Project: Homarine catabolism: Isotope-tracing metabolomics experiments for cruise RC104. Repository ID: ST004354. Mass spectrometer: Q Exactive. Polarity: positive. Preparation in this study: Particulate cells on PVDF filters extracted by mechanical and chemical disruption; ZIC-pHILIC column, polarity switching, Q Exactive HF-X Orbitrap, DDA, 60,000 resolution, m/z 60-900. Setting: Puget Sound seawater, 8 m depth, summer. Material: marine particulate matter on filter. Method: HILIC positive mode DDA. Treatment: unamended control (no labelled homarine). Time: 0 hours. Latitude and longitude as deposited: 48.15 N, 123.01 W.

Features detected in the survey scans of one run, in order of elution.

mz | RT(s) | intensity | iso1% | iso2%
274.057 | 475 | 2.5e4 | - | -
235.165 | 475 | 2.2e4 | - | -
101.079 | 475 | 2.1e4 | - | -
95.049 | 475 | 1.7e4 | - | -
116.127 | 475 | 1.6e4 | - | -
161.999 | 475 | 1.4e4 | - | -
240.149 | 475 | 1.3e4 | - | -
113.071 | 475 | 9.8e3 | - | -
292.908 | 475 | 8.0e3 | - | -
242.223 | 475 | 6.7e3 | - | -
118.105 | 476 | 2.4e4 | - | -
168.063 | 476 | 1.9e4 | - | -
112.087 | 476 | 1.7e4 | - | -
118.134 | 476 | 1.2e4 | - | -
708.510 | 476 | 7.9e3 | - | -
77.039 | 476 | 6.8e3 | - | -
118.018 | 477 | 4.2e4 | - | -
61.040 | 477 | 4.2e4 | - | -
117.967 | 477 | 3.3e4 | - | -
118.051 | 477 | 1.8e4 | - | -
118.121 | 477 | 1.4e4 | - | -
111.067 | 477 | 1.1e4 | - | -
304.248 | 477 | 9.4e3 | - | -
178.130 | 478 | 2.2e4 | - | -
133.032 | 478 | 1.9e4 | - | -
196.080 | 478 | 1.4e4 | - | -
216.095 | 478 | 1.4e4 | - | -
314.001 | 478 | 1.3e4 | - | -
202.921 | 478 | 1.2e4 | - | -
428.275 | 478 | 1.1e4 | - | -
101.060 | 478 | 1.0e4 | - | -
149.013 | 480 | 1.8e4 | - | -
273.253 | 480 | 1.7e4 | - | -
83.050 | 480 | 1.6e4 | - | -
68.050 | 480 | 1.5e4 | - | -
131.118 | 480 | 1.5e4 | - | -
126.077 | 480 | 1.2e4 | - | -
233.915 | 480 | 1.2e4 | - | -
98.072 | 480 | 1.1e4 | - | -
134.096 | 480 | 1.1e4 | - | -
96.958 | 480 | 1.1e4 | - | -
256.129 | 481 | 1.7e4 | - | -
396.394 | 481 | 1.1e4 | - | -
268.104 | 483 | 3.0e4 | - | -
207.059 | 483 | 2.4e4 | - | -
177.055 | 483 | 1.7e4 | - | -
165.064 | 483 | 1.7e4 | - | -
82.066 | 483 | 1.6e4 | - | -
213.094 | 483 | 1.5e4 | - | -
284.927 | 483 | 9.9e3 | - | -
275.160 | 483 | 8.2e3 | - | -
190.050 | 483 | 7.8e3 | - | -
313.175 | 483 | 7.8e3 | - | -
94.053 | 483 | 7.2e3 | - | -
164.057 | 484 | 1.4e4 | - | -
161.092 | 484 | 9.7e3 | - | -
261.143 | 484 | 8.2e3 | - | -
199.189 | 484 | 6.6e3 | - | -
141.031 | 485 | 2.8e4 | - | -
147.984 | 485 | 1.1e4 | - | -
531.375 | 485 | 9.0e3 | - | -
104.107 | 485 | 8.1e3 | - | -
271.008 | 485 | 7.3e3 | - | -
244.934 | 487 | 1.3e4 | - | -
314.146 | 487 | 1.3e4 | - | -
166.107 | 487 | 1.0e4 | - | -
153.051 | 487 | 1.0e4 | - | -
199.169 | 487 | 8.1e3 | - | -
240.998 | 487 | 6.7e3 | - | -
290.269 | 488 | 1.2e4 | - | -
224.164 | 488 | 1.0e4 | - | -
223.021 | 488 | 8.9e3 | - | -
170.129 | 488 | 8.2e3 | - | -
165.064 | 490 | 1.4e4 | - | -
162.984 | 490 | 1.3e4 | - | -
96.045 | 490 | 1.1e4 | - | -
291.069 | 490 | 1.0e4 | - | -
232.963 | 490 | 8.4e3 | - | -
131.082 | 490 | 8.3e3 | - | -
137.984 | 491 | 2.5e4 | - | -
269.088 | 491 | 2.0e4 | - | -
419.294 | 491 | 1.1e4 | - | -
136.946 | 491 | 9.8e3 | - | -
221.987 | 491 | 9.4e3 | - | -
288.924 | 491 | 7.9e3 | - | -
231.134 | 492 | 2.4e4 | - | -
349.264 | 492 | 1.4e4 | - | -
258.145 | 492 | 1.2e4 | - | -
123.007 | 494 | 1.7e4 | - | -
121.973 | 494 | 1.1e4 | - | -
191.102 | 494 | 7.7e3 | - | -
151.012 | 494 | 7.0e3 | - | -
170.118 | 494 | 6.8e3 | - | -
195.088 | 495 | 1.8e4 | - | -
265.049 | 495 | 8.6e3 | - | -
222.952 | 497 | 1.1e4 | - | -
76.076 | 498 | 4.0e4 | - | -
180.109 | 498 | 1.8e4 | - | -
137.107 | 498 | 8.0e3 | - | -
187.108 | 498 | 7.9e3 | - | -
